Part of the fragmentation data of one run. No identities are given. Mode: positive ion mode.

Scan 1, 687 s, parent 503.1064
dominant (above 50% of base peak): 147.065 / 149.045 / 281.051 | major (15-50%): 221.084 / 299.061 / 326.965 / 341.017 / 344.976 / 415.036 | minor (4-15%): 359.028

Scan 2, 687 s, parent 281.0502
dominant (above 50% of base peak): 263.177 | major (15-50%): 224.992 / 245.231 / 264.242 | minor (4-15%): 170.110 / 171.003 / 224.203 / 246.241 / 262.227 | trace (below 4%): 179.153

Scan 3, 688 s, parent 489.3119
dominant (above 50% of base peak): 433.249 / 489.312 | minor (4-15%): 377.187

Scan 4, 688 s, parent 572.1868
dominant (above 50% of base peak): 123.117 / 536.499 / 554.437 | major (15-50%): 239.746 / 287.224 / 325.860 / 370.200 / 379.714 / 416.920 / 521.133

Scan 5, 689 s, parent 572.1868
dominant (above 50% of base peak): 523.104 / 554.434 | major (15-50%): 375.092 / 553.476 | minor (4-15%): 373.121 / 374.150 / 522.184 / 536.674 / 555.474 | trace (below 4%): 372.101

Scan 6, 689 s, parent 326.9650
dominant (above 50% of base peak): 309.250 | major (15-50%): 271.118 / 285.197 / 295.280 / 298.965 / 308.242 | minor (4-15%): 203.133 / 213.138 / 270.293 / 291.307

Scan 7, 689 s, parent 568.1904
dominant (above 50% of base peak): 237.079 / 281.050 / 355.069 | major (15-50%): 223.063 / 266.998 / 299.061 | minor (4-15%): 147.065 / 285.008 / 341.016 / 415.036

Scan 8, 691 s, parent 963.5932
dominant (above 50% of base peak): 513.315 / 892.594 | major (15-50%): 424.291 / 614.482 / 632.503 / 761.527 / 779.506 / 874.603 / 935.652 / 945.654

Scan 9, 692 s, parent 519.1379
dominant (above 50% of base peak): 281.050 | major (15-50%): 147.065 / 149.045 / 299.061 / 326.966 / 341.015 / 344.977 / 415.035 / 419.234 / 463.262

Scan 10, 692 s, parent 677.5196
dominant (above 50% of base peak): 564.443 / 578.459 | major (15-50%): 231.145 / 546.447 / 659.561 | minor (4-15%): 245.159 / 344.241 / 447.371 / 560.493 / 649.513

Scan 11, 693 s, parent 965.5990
dominant (above 50% of base peak): 514.324 / 894.574 / 947.665 | major (15-50%): 513.300 / 515.309 / 763.531 / 781.506 / 876.626 / 893.542 / 937.657

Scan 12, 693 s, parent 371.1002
dominant (above 50% of base peak): 266.999 / 285.009 / 355.069 | major (15-50%): 315.158 | minor (4-15%): 149.044 / 247.096 / 281.050 / 325.329 | trace (below 4%): 109.101 / 339.038

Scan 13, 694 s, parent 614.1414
dominant (above 50% of base peak): 579.053 | major (15-50%): 595.418 / 596.443 / 597.102 | minor (4-15%): 505.089 | trace (below 4%): 405.347 / 431.090 / 451.395 / 563.173

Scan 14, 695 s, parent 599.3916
dominant (above 50% of base peak): 315.139 / 387.229 / 455.323 / 531.302 / 581.490 | major (15-50%): 275.132 / 331.146 / 391.242 / 399.226 / 463.242

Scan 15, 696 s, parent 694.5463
dominant (above 50% of base peak): 676.523 | minor (4-15%): 626.348 / 636.526 / 658.572 / 659.570 / 662.418 / 666.598 / 677.545 | trace (below 4%): 525.484 / 635.776

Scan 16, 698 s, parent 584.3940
dominant (above 50% of base peak): 411.235 / 499.183 / 566.518 / 567.405 | major (15-50%): 393.273 / 461.321 / 479.354 / 516.336 / 549.395 / 565.535

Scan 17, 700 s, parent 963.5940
dominant (above 50% of base peak): 513.277 / 892.514 | major (15-50%): 614.382 / 632.391 / 761.473 / 779.443 / 874.543 / 935.607 / 945.637 | minor (4-15%): 424.195

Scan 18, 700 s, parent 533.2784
dominant (above 50% of base peak): 465.269 | major (15-50%): 515.379 | minor (4-15%): 177.005 / 343.196 / 397.212 / 399.243 / 409.195 / 463.279 / 477.287 / 514.536

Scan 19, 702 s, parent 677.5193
dominant (above 50% of base peak): 564.449 | major (15-50%): 231.117 / 578.482 | minor (4-15%): 344.257 / 447.395 / 546.438 / 560.444 / 649.532 / 659.504 | trace (below 4%): 577.600

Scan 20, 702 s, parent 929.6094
dominant (above 50% of base peak): 479.340 / 858.691 | major (15-50%): 614.511 / 632.448 / 727.541 / 745.533 / 840.612 / 901.703 / 911.728 | minor (4-15%): 858.068

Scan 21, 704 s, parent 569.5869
dominant (above 50% of base peak): 431.218 | major (15-50%): 284.294 / 285.297 / 286.300 / 432.226 / 501.295 / 551.347 | minor (4-15%): 359.183 / 389.171 / 500.289

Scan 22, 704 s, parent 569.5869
dominant (above 50% of base peak): 284.237 / 285.237 / 286.237 / 501.303 / 551.384 | major (15-50%): 552.388 | minor (4-15%): 445.318 / 483.409 / 500.339 / 513.327

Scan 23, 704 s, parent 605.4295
dominant (above 50% of base peak): 547.316 | major (15-50%): 587.450 / 588.373 | minor (4-15%): 569.522 / 586.475 | trace (below 4%): 177.053 / 533.370 / 537.383 / 547.997 / 549.315

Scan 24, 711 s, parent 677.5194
dominant (above 50% of base peak): 564.451 | major (15-50%): 231.112 / 546.381 / 578.401 / 659.533 | minor (4-15%): 344.217 / 447.349 / 563.802 | trace (below 4%): 560.449 / 649.614

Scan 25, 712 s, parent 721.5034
dominant (above 50% of base peak): 703.555 | major (15-50%): 653.352 / 702.697 | minor (4-15%): 581.278 / 597.225 / 619.382 / 637.367 / 663.414 / 665.411 / 685.548

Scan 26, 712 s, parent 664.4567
dominant (above 50% of base peak): 496.269 / 552.331 | major (15-50%): 440.205 / 495.265 / 551.328 / 608.394 | minor (4-15%): 439.203

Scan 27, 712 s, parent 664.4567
dominant (above 50% of base peak): 608.462 | major (15-50%): 552.384 / 607.768 | minor (4-15%): 551.406 / 646.565 | trace (below 4%): 609.229 / 645.597

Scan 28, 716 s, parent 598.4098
dominant (above 50% of base peak): 513.253 / 580.497 / 581.376 | major (15-50%): 393.200 / 411.207 / 461.251 / 479.392 | minor (4-15%): 443.274 / 563.478 / 579.527

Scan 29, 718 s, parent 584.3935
dominant (above 50% of base peak): 461.322 / 499.302 / 566.477 / 567.349 | major (15-50%): 393.188 / 411.200 / 479.317 / 565.510 | minor (4-15%): 435.299 / 549.379

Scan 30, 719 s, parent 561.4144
dominant (above 50% of base peak): 176.989 | major (15-50%): 543.399 | minor (4-15%): 144.967 / 493.319 / 542.554

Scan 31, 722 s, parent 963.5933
dominant (above 50% of base peak): 513.278 / 892.552 / 935.614 | major (15-50%): 424.165 / 614.400 / 632.350 / 761.474 / 779.537 / 874.560 / 945.635

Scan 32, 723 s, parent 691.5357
dominant (above 50% of base peak): 578.427 | minor (4-15%): 245.127 / 358.255 / 447.356 / 560.521 / 663.574 / 673.555 | trace (below 4%): 227.130 / 550.522 / 579.109

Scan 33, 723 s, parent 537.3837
dominant (above 50% of base peak): 469.339 | major (15-50%): 468.428 / 519.396 | minor (4-15%): 342.240 / 343.201 / 345.195 / 401.257 / 412.289 / 413.264 / 467.428

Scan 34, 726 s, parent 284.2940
dominant (above 50% of base peak): 266.247 / 267.153 | major (15-50%): 100.137 / 130.080 / 142.077 / 227.191 / 241.012 / 242.169 / 248.151 / 249.306

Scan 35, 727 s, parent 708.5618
dominant (above 50% of base peak): 690.597 | major (15-50%): 663.497 / 691.561 | minor (4-15%): 346.235 / 640.318 / 650.470 / 652.343 / 662.843 / 672.599 / 689.738

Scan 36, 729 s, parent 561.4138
dominant (above 50% of base peak): 176.953 | major (15-50%): 543.298 | minor (4-15%): 144.954 | trace (below 4%): 194.979 / 367.338 / 493.338 / 517.440

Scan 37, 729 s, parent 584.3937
dominant (above 50% of base peak): 499.357 / 566.492 / 567.368 | major (15-50%): 393.192 / 411.216 / 461.241 / 479.327 / 498.714 / 565.484 | minor (4-15%): 549.415

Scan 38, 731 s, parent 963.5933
dominant (above 50% of base peak): 513.254 / 892.537 / 935.649 | major (15-50%): 424.136 / 614.415 / 632.486 / 761.488 / 779.445 / 874.643 / 945.726

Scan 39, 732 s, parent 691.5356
dominant (above 50% of base peak): 578.509 | major (15-50%): 245.131 | minor (4-15%): 358.253 / 447.383 / 560.506 / 577.880 / 673.620 | trace (below 4%): 227.135 / 465.398 / 663.625

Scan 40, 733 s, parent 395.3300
dominant (above 50% of base peak): 159.116 / 311.236 / 377.319 | major (15-50%): 95.085 / 133.101 / 145.101 / 147.117 / 213.164 / 269.226 / 293.226

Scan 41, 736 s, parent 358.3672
dominant (above 50% of base peak): 358.370 | minor (4-15%): 340.209 | trace (below 4%): 227.065 / 236.155 / 274.167 / 275.288 / 301.141 / 302.256 / 326.235 / 341.194

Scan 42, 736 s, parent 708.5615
dominant (above 50% of base peak): 690.578 | major (15-50%): 691.519 | minor (4-15%): 640.365 / 650.571 / 652.174 / 663.525 / 672.597 / 673.540 / 689.729 | trace (below 4%): 680.671

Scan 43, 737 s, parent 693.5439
dominant (above 50% of base peak): 580.496 / 675.602 | major (15-50%): 561.532 / 562.511 / 579.562 / 674.550 | minor (4-15%): 448.386 / 449.369 / 578.681 / 657.655

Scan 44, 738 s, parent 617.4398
dominant (above 50% of base peak): 177.002 | major (15-50%): 599.407 | minor (4-15%): 144.963 / 251.084 / 543.481 | trace (below 4%): 549.444 / 581.413

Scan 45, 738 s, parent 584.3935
dominant (above 50% of base peak): 499.210 / 566.508 / 567.385 | major (15-50%): 393.234 / 411.376 / 461.306 / 479.348 / 516.321 / 565.510 | minor (4-15%): 343.205

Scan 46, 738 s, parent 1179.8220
dominant (above 50% of base peak): 1161.908 | major (15-50%): 1147.881 | minor (4-15%): 773.559 / 901.280 / 977.726 / 1143.853 / 1144.753 / 1149.144 / 1151.839 / 1162.995

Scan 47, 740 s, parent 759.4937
dominant (above 50% of base peak): 485.319 | major (15-50%): 257.198 / 349.320 / 553.345 / 741.621 | minor (4-15%): 567.353 / 623.580 / 683.687 / 701.711 / 740.685

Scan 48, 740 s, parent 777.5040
dominant (above 50% of base peak): 759.600 | major (15-50%): 758.798 | minor (4-15%): 349.318 / 351.275 / 623.566 / 653.475 / 703.557 / 709.476 / 721.561 / 741.647

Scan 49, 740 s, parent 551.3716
dominant (above 50% of base peak): 483.334 / 533.375 | major (15-50%): 482.471 | minor (4-15%): 415.288 / 425.229 / 427.227 / 465.323 / 481.294 / 495.384 / 532.651

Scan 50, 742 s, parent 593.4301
dominant (above 50% of base peak): 535.345 / 575.476 | minor (4-15%): 525.318 / 557.464 / 574.601 / 576.432 | trace (below 4%): 509.186 / 533.471 / 537.230 / 547.407

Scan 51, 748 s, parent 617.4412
dominant (above 50% of base peak): 176.969 | major (15-50%): 599.463 | minor (4-15%): 144.953 / 251.047 / 493.364 / 543.394 / 549.363 / 581.436 | trace (below 4%): 531.361 / 561.321

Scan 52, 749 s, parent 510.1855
dominant (above 50% of base peak): 237.079 / 239.076 | major (15-50%): 238.079 | minor (4-15%): 313.095

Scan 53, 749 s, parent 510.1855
dominant (above 50% of base peak): 461.051 | minor (4-15%): 237.001 / 238.032 / 239.007 | trace (below 4%): 313.119 / 461.675

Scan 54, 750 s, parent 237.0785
dominant (above 50% of base peak): 219.120 | major (15-50%): 195.046 | minor (4-15%): 97.133 / 136.988 / 149.059 / 161.145 / 165.008 / 181.125 / 191.169 / 218.081

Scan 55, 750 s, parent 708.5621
dominant (above 50% of base peak): 690.623 | major (15-50%): 689.830 / 691.589 | minor (4-15%): 548.443 / 606.396 / 640.382 / 650.510 / 663.603 / 672.584 / 673.616

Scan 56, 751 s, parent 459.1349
dominant (above 50% of base peak): 237.079 | major (15-50%): 163.060 | minor (4-15%): 221.084 / 281.051 / 355.070 | trace (below 4%): 149.045 / 266.999 / 285.009 / 299.061

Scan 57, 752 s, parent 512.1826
dominant (above 50% of base peak): 239.076 | major (15-50%): 237.079 / 238.079 / 240.077 / 241.072 | trace (below 4%): 269.075 / 481.709

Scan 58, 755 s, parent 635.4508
dominant (above 50% of base peak): 617.443 | major (15-50%): 567.438 | minor (4-15%): 499.407 / 511.313 / 549.415 / 579.359 / 599.419 / 618.419 | trace (below 4%): 431.285 / 566.584

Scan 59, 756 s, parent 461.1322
dominant (above 50% of base peak): 237.042 / 239.035 | major (15-50%): 238.032 / 443.366 | minor (4-15%): 162.996 / 317.214 / 357.114 / 401.309 / 419.309 / 429.334

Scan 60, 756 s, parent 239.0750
dominant (above 50% of base peak): 221.144 | major (15-50%): 109.111 / 111.106 / 137.154 / 193.222 / 197.115 | minor (4-15%): 71.938 / 97.020 / 126.135 / 203.106

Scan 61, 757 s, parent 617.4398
dominant (above 50% of base peak): 176.995 | minor (4-15%): 144.978 / 251.009 | trace (below 4%): 423.353 / 543.406 / 599.480

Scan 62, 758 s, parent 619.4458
dominant (above 50% of base peak): 177.054 / 178.058 / 619.447 | major (15-50%): 179.060 | minor (4-15%): 145.028 | trace (below 4%): 146.032 / 195.065

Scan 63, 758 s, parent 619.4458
dominant (above 50% of base peak): 177.003 / 178.010 | major (15-50%): 178.982 / 251.017 / 601.530 | minor (4-15%): 144.964 / 145.966 / 252.046 / 253.046 / 545.532

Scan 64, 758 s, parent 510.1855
dominant (above 50% of base peak): 237.079 / 239.076 | major (15-50%): 238.079 | trace (below 4%): 311.098 / 313.094

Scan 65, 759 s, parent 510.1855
dominant (above 50% of base peak): 461.144 | minor (4-15%): 237.010 / 238.034 / 239.041 / 460.359 | trace (below 4%): 313.109

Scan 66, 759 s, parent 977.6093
dominant (above 50% of base peak): 513.274 / 906.578 / 949.645 / 959.583 | major (15-50%): 582.302 / 628.416 / 775.497 / 793.458 / 888.596 / 892.480

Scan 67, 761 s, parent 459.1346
dominant (above 50% of base peak): 237.079 | major (15-50%): 163.060 | minor (4-15%): 221.084 / 281.051 / 355.069 | trace (below 4%): 149.045 / 239.095 / 266.999 / 285.009 / 299.062

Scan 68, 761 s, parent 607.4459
dominant (above 50% of base peak): 550.403 / 590.487 | major (15-50%): 549.597 | minor (4-15%): 353.267 / 354.223 / 552.435 / 572.476 / 589.475 / 591.504 | trace (below 4%): 548.698

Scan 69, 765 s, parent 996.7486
dominant (above 50% of base peak): 978.766 / 996.755 | major (15-50%): 960.910 / 979.815 | minor (4-15%): 928.678 / 938.725 / 951.883 / 961.806 / 964.798 / 977.776

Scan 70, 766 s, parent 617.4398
dominant (above 50% of base peak): 176.997 | minor (4-15%): 144.937 / 251.017 / 599.470 | trace (below 4%): 423.420 / 543.368

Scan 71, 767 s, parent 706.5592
dominant (above 50% of base peak): 687.608 / 688.600 | minor (4-15%): 427.416 / 509.525 / 593.501 / 669.596 / 670.632 / 689.521 | trace (below 4%): 411.351 / 481.347

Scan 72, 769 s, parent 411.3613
dominant (above 50% of base peak): 393.335 | major (15-50%): 289.108 / 355.214 | minor (4-15%): 271.230 / 287.182 / 327.158 / 341.242 / 375.424 / 383.400 / 392.401

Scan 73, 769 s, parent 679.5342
dominant (above 50% of base peak): 566.498 | major (15-50%): 661.601 | minor (4-15%): 245.173 / 358.267 / 435.403 / 548.489 / 565.863 / 651.541 / 660.753 | trace (below 4%): 567.171

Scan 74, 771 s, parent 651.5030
dominant (above 50% of base peak): 538.421 | major (15-50%): 449.423 / 520.458 / 633.571 | minor (4-15%): 203.134 / 316.257 / 623.457 | trace (below 4%): 539.256 / 583.458 / 632.742

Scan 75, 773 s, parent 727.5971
dominant (above 50% of base peak): 646.576 | major (15-50%): 606.549 / 678.668 / 708.637 / 709.607 | minor (4-15%): 250.146 / 372.334 / 498.434 / 628.574 / 691.574

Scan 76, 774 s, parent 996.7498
dominant (above 50% of base peak): 978.775 | major (15-50%): 960.640 / 965.728 / 979.694 | minor (4-15%): 718.367 / 928.458 / 933.716 / 961.759 / 964.741 / 977.985

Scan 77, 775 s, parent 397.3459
dominant (above 50% of base peak): 379.345 | minor (4-15%): 243.272 / 257.247 / 271.272 / 313.168 / 327.277 / 337.363 / 341.241 / 354.370 | trace (below 4%): 299.230

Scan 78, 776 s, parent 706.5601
dominant (above 50% of base peak): 688.606 | major (15-50%): 687.593 | minor (4-15%): 592.540 / 593.574 / 638.427 / 670.689 / 671.724 / 689.558

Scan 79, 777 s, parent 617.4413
dominant (above 50% of base peak): 177.010 | major (15-50%): 549.433 / 599.513 | minor (4-15%): 144.978 / 251.078 / 493.268 / 581.414 | trace (below 4%): 423.417 / 481.400 / 543.437

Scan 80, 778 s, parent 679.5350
dominant (above 50% of base peak): 566.435 | minor (4-15%): 245.160 / 358.275 / 435.431 / 548.457 / 661.593 | trace (below 4%): 227.154 / 580.444 / 651.528

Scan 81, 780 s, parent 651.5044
dominant (above 50% of base peak): 538.411 | major (15-50%): 449.306 / 520.391 | minor (4-15%): 203.048 / 316.171 / 537.747 / 583.367 / 623.446 / 633.498 | trace (below 4%): 651.509

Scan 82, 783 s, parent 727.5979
dominant (above 50% of base peak): 372.326 | major (15-50%): 147.117 / 161.096 / 373.329 | minor (4-15%): 212.237 / 228.232 / 374.341 / 578.439 / 579.444 | trace (below 4%): 390.336

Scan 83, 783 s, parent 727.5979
dominant (above 50% of base peak): 372.354 / 646.549 / 709.631 | major (15-50%): 373.366 / 578.526 / 708.668 | minor (4-15%): 579.597 / 678.550 / 691.643 / 710.585

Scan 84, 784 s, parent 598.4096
dominant (above 50% of base peak): 513.259 / 580.547 / 581.392 | major (15-50%): 332.208 / 393.231 / 411.152 / 461.344 / 479.330 / 579.571 | minor (4-15%): 516.575

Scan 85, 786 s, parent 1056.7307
dominant (above 50% of base peak): 661.420 | major (15-50%): 643.419 / 1038.774 | minor (4-15%): 592.368 / 625.358 / 675.511 / 891.735 | trace (below 4%): 679.443 / 1039.792

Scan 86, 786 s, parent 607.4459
dominant (above 50% of base peak): 549.319 / 589.456 | major (15-50%): 588.517 / 607.442 | minor (4-15%): 481.317 / 551.284 / 560.444 / 561.435 / 571.493 / 590.375

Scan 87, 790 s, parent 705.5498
dominant (above 50% of base peak): 592.436 | major (15-50%): 574.468 / 687.547 | minor (4-15%): 245.157 / 358.265 / 461.417 / 677.587 / 686.606 | trace (below 4%): 479.387 / 564.545

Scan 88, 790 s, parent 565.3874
dominant (above 50% of base peak): 289.143 / 291.158 / 293.138 / 307.154 / 357.205 / 361.200 / 373.200 / 441.264 / 509.325 / 565.384

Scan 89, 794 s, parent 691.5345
dominant (above 50% of base peak): 592.429 | major (15-50%): 574.453 / 673.553 | minor (4-15%): 217.081 / 330.229 / 385.362 / 475.382 / 578.457 / 655.835 / 672.642

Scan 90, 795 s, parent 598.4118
dominant (above 50% of base peak): 332.255 / 580.551 | major (15-50%): 516.532 / 579.553 / 581.520 | minor (4-15%): 393.288 / 411.290 / 461.278 / 513.273 / 553.484

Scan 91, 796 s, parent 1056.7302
dominant (above 50% of base peak): 661.421 | major (15-50%): 643.374 / 1038.784 | minor (4-15%): 592.466 / 625.502 / 891.782 / 1039.880 | trace (below 4%): 675.487 / 873.839 / 1020.775

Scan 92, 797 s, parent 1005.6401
dominant (above 50% of base peak): 892.619 | major (15-50%): 555.363 / 779.561 / 987.809 | minor (4-15%): 424.297 / 614.469 / 632.534 / 761.553 / 874.698 / 977.745

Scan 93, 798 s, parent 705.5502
dominant (above 50% of base peak): 592.511 | major (15-50%): 245.182 / 687.649 | minor (4-15%): 358.319 / 461.426 / 574.497 / 677.746 / 686.775 | trace (below 4%): 227.138 / 564.560

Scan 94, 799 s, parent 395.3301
dominant (above 50% of base peak): 395.333 | major (15-50%): 377.320 | minor (4-15%): 145.101 / 147.117 / 159.117 / 269.226 / 293.226 / 311.237 | trace (below 4%): 109.101 / 133.101

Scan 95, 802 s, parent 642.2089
dominant (above 50% of base peak): 355.069 | major (15-50%): 223.063 / 237.079 / 281.051 / 341.018 | minor (4-15%): 266.999 / 285.009 / 299.063 / 359.029 / 374.231

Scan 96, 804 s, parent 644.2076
dominant (above 50% of base peak): 595.153 | major (15-50%): 357.061 / 371.030 / 373.038 / 447.035 / 609.112 / 626.517 | minor (4-15%): 355.010 / 594.237 / 625.527

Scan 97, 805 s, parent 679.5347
dominant (above 50% of base peak): 580.533 | major (15-50%): 562.500 | minor (4-15%): 231.167 / 344.309 / 449.424 / 566.546 / 579.839 / 651.613 / 661.604 | trace (below 4%): 679.539

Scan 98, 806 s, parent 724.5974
dominant (above 50% of base peak): 679.517 | major (15-50%): 706.576 | minor (4-15%): 231.093 / 676.633 / 677.734 / 688.637 / 705.591 / 724.587 | trace (below 4%): 680.267 / 707.537

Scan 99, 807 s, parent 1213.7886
dominant (above 50% of base peak): 938.627 / 1085.795 / 1195.811 | major (15-50%): 827.621 / 828.591 / 937.794 / 1084.624 | minor (4-15%): 714.486 / 824.759 / 825.715

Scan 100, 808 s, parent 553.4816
dominant (above 50% of base peak): 461.501 / 535.537 | major (15-50%): 536.506 | minor (4-15%): 443.491 / 485.305 / 534.753

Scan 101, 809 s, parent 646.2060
dominant (above 50% of base peak): 597.149 / 628.518 | major (15-50%): 357.059 / 373.101 / 375.154 / 596.523 / 603.596 / 604.608 / 610.974 / 627.521

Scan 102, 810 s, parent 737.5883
dominant (above 50% of base peak): 719.589 | major (15-50%): 679.621 / 718.639 | minor (4-15%): 669.477 / 677.645 / 691.614 / 700.730 / 701.628 / 720.557 | trace (below 4%): 692.647

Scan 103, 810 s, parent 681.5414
dominant (above 50% of base peak): 403.149 / 422.381 / 423.385 / 450.377 / 451.379 / 645.629 | major (15-50%): 381.384 / 421.379 / 449.373 | minor (4-15%): 364.358

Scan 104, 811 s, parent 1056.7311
dominant (above 50% of base peak): 661.396 | major (15-50%): 643.374 / 1038.721 | minor (4-15%): 592.370 / 891.681 | trace (below 4%): 625.467 / 679.473 / 873.720

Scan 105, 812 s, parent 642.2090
dominant (above 50% of base peak): 355.069 | major (15-50%): 237.079 / 266.999 / 281.050 / 341.018 | minor (4-15%): 223.063 / 285.009 / 299.060 / 359.031 / 429.084

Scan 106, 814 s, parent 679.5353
dominant (above 50% of base peak): 566.465 / 580.469 | major (15-50%): 231.137 | minor (4-15%): 344.287 / 449.392 / 548.505 / 562.519 / 651.643 / 661.562 | trace (below 4%): 467.370

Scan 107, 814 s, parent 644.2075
dominant (above 50% of base peak): 595.081 / 626.432 | major (15-50%): 354.999 / 357.031 / 371.142 / 373.050 / 447.043 / 609.045 / 625.391 | minor (4-15%): 372.103

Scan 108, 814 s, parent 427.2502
dominant (above 50% of base peak): 427.250 | major (15-50%): 179.001 / 194.996 / 247.063 | minor (4-15%): 210.991 / 261.079 / 263.058 / 265.074 / 279.089 / 329.142

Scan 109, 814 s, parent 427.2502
dominant (above 50% of base peak): 178.931 / 246.986 / 260.988 / 329.053 | major (15-50%): 194.918 / 262.998 / 409.304 | minor (4-15%): 278.975 / 345.111 / 347.134

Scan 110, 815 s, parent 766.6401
dominant (above 50% of base peak): 679.546 / 748.631 | major (15-50%): 747.677 / 749.551 | minor (4-15%): 703.602 / 708.582 / 730.656 / 731.602 | trace (below 4%): 231.074 / 734.589

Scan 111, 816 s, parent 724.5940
dominant (above 50% of base peak): 231.170 / 449.373 | major (15-50%): 185.165 / 213.159 / 421.378 / 466.400 | minor (4-15%): 132.102 / 227.175 / 467.384 / 578.534

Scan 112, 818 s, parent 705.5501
dominant (above 50% of base peak): 592.449 / 606.472 | major (15-50%): 245.136 / 574.436 / 687.598 | minor (4-15%): 358.258 / 475.375 / 588.456 / 686.767 / 705.553

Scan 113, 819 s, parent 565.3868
dominant (above 50% of base peak): 373.200 / 565.380 | major (15-50%): 289.142 / 291.159 / 307.154 / 345.206 / 357.205 / 441.261 / 497.325 / 509.326

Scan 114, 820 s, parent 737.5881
dominant (above 50% of base peak): 719.607 | major (15-50%): 679.539 / 718.660 | minor (4-15%): 669.436 / 691.709 / 701.630 / 720.600 | trace (below 4%): 427.271 / 692.664 / 705.586

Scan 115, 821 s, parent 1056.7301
dominant (above 50% of base peak): 661.456 / 1038.797 | major (15-50%): 643.427 / 647.433 | minor (4-15%): 592.377 / 629.406 / 891.838 | trace (below 4%): 578.475 / 625.458 / 1039.866

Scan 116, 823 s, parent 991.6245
dominant (above 50% of base peak): 513.307 / 920.646 | major (15-50%): 642.507 / 660.426 / 789.546 / 807.549 / 902.579 / 963.732 / 973.711 | minor (4-15%): 424.207

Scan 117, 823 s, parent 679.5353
dominant (above 50% of base peak): 421.378 / 449.373 | major (15-50%): 185.165 / 231.170 | minor (4-15%): 132.102 / 199.180 / 213.159 / 336.289 / 354.300 / 467.383

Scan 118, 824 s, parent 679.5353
dominant (above 50% of base peak): 566.498 | major (15-50%): 231.114 / 548.495 / 580.499 | minor (4-15%): 344.249 / 449.396 / 562.503 / 565.596 / 651.537 / 661.631

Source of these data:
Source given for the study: soil microbial community
Acquired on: LTQ Orbitrap Velos Pro
Study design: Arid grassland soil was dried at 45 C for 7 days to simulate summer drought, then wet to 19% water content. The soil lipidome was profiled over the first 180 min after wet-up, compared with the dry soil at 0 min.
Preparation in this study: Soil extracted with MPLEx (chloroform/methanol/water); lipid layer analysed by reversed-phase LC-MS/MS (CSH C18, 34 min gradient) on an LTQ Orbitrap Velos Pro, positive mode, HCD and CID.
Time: 10 min after wet-up
Method: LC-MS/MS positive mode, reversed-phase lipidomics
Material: arid grassland soil
Treatment: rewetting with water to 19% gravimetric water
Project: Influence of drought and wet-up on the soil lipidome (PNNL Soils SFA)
